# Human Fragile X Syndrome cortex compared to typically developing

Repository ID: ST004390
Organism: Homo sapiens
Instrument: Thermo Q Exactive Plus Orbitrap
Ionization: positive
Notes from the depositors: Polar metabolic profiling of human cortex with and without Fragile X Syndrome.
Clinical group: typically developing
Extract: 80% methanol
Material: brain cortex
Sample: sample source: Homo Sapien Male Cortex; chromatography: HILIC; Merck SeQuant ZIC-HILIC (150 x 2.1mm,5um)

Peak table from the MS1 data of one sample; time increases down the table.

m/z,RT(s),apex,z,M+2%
164.136,44,3.1e4,-,-
184.170,44,3.0e4,-,-
304.175,44,2.5e4,-,-
174.149,44,2.4e4,-,-
224.914,45,2.2e5,-,-
226.913,45,1.8e5,-,-
274.097,45,1.6e5,-,-
212.084,45,5.8e4,-,-
173.156,45,3.2e4,-,-
148.112,45,3.1e4,-,-
97.040,45,3.0e4,-,-
201.160,45,2.5e4,-,-
164.071,45,2.4e4,-,-
103.956,47,5.7e5,-,-
105.954,47,2.6e5,-,-
99.092,47,1.7e5,-,-
133.076,47,1.6e5,-,-
382.041,47,1.0e5,-,-
198.079,47,9.2e4,-,-
217.014,47,6.7e4,-,-
197.165,47,6.6e4,-,-
384.039,47,5.6e4,-,-
124.039,47,4.8e4,-,-
314.284,47,4.4e4,-,-
134.097,47,3.9e4,-,-
225.138,47,2.9e4,-,-
170.154,47,2.9e4,-,-
435.167,48,4.4e5,1,51
243.185,48,3.6e5,1,-
423.130,48,2.4e5,-,-
131.064,48,2.3e5,-,-
198.128,48,2.2e5,-,-
200.143,48,2.1e5,-,-
352.182,48,1.8e5,-,-
213.138,48,1.8e5,-,-
411.094,48,1.7e5,-,-
369.084,48,1.7e5,-,-
236.028,48,1.7e5,-,-
129.048,48,1.6e5,-,-
153.139,48,1.6e5,-,-
381.120,48,1.5e5,-,-
229.170,48,1.4e5,-,-
393.297,48,1.3e5,-,-
425.128,48,1.2e5,-,-
327.073,48,1.2e5,-,-
101.108,48,1.2e5,-,-
105.111,48,1.1e5,-,-
463.198,48,1.1e5,-,-
413.092,48,9.8e4,-,-
209.107,48,9.5e4,-,-
292.073,48,9.1e4,-,-
143.064,48,5.8e4,-,-
231.149,48,5.8e4,-,-
256.169,48,5.6e4,-,-
410.274,48,5.2e4,-,-
264.196,48,4.0e4,-,-
148.087,48,3.9e4,-,-
134.060,48,3.8e4,-,-
239.248,48,3.7e4,-,-
164.107,48,3.4e4,-,-
149.071,48,3.4e4,-,-
240.232,48,3.3e4,-,-
183.149,48,3.2e4,-,-
176.107,48,3.1e4,-,-
195.113,48,2.9e4,-,-
163.123,48,2.8e4,-,-
292.227,48,2.7e4,-,-
150.128,48,2.5e4,-,-
135.092,48,2.4e4,-,-
399.250,50,3.2e4,-,-
87.056,50,2.8e4,-,-
209.154,50,2.4e4,-,-
163.087,51,4.3e4,-,-
154.097,51,3.5e4,-,-
82.066,51,3.2e4,-,-
301.141,51,3.1e4,-,-
79.042,51,3.1e4,-,-
101.071,51,2.9e4,-,-
74.099,54,3.3e4,-,-
102.067,56,4.1e4,-,-
117.074,56,3.1e4,-,-
187.144,56,2.8e4,-,-
270.243,56,2.8e4,-,-
201.112,56,2.7e4,-,-
327.253,56,2.6e4,-,-
103.055,56,2.6e4,-,-
174.149,57,4.4e4,-,-
185.082,57,4.0e4,-,-
136.084,57,3.2e4,-,-
230.248,57,3.0e4,-,-
150.103,57,2.9e4,-,-
103.087,57,2.6e4,-,-
177.102,57,2.3e4,-,-
177.127,58,3.0e4,-,-
171.156,60,4.5e4,-,-
167.107,61,3.4e4,-,-
161.132,61,2.7e4,-,-
224.914,64,6.2e5,-,-
105.954,64,6.1e5,-,-
226.913,64,5.5e5,-,-
